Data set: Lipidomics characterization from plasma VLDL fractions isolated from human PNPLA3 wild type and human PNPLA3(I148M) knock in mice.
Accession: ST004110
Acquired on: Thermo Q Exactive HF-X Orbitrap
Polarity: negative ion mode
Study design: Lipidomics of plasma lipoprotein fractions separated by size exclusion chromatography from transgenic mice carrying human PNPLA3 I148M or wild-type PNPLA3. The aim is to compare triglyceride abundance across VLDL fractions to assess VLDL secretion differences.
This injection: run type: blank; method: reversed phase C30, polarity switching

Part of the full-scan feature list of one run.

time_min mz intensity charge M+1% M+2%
22.02 248.8981 9.3e5 - - -
22.02 625.5780 6.7e5 - - -
22.05 248.9447 3.6e5 - - -
22.05 557.8350 3.4e5 - - -
22.06 679.6632 5.7e5 - - -
22.09 248.9495 3.4e5 - - -
22.09 636.6397 2.8e5 - - -
22.11 583.5304 3.2e6 - - -
22.11 607.6050 5.6e5 1 53 -
22.11 248.9400 4.4e5 - - -
22.11 708.6975 3.0e5 - - -
22.12 484.9555 2.2e5 - - -
22.16 224.8903 2.4e5 - - -
22.16 747.7622 2.2e5 - - -
22.18 613.5669 3.9e5 - - -
22.22 724.6910 9.8e5 - - -
22.22 585.5354 3.9e5 - - -
22.22 248.9495 3.9e5 - - -
22.24 639.5934 2.6e6 1 47 -
22.24 384.9360 2.2e6 - - -
22.24 248.9012 1.1e6 - - -
22.24 621.6204 6.1e5 - - -
22.24 836.8161 4.4e5 - - -
22.25 383.0802 9.2e5 - - -
22.25 653.6096 6.1e5 - - -
22.25 681.6413 5.1e5 - - -
22.25 542.4867 4.6e5 - - -
22.25 735.7258 4.6e5 - - -
22.27 209.1544 3.2e5 - - -
22.28 668.6280 1.1e6 - - -
22.28 710.6772 2.4e5 - - -
22.30 611.5618 2.8e6 - - -
22.30 641.5983 4.3e5 - - -
22.30 652.6347 2.7e5 - - -
22.30 242.1765 2.3e5 - - -
22.31 312.0430 1.7e6 - - -
22.31 306.1062 7.9e5 - - -
22.31 557.5038 4.0e5 - - -
22.31 622.6240 3.2e5 - - -
22.31 525.4716 2.8e5 - - -
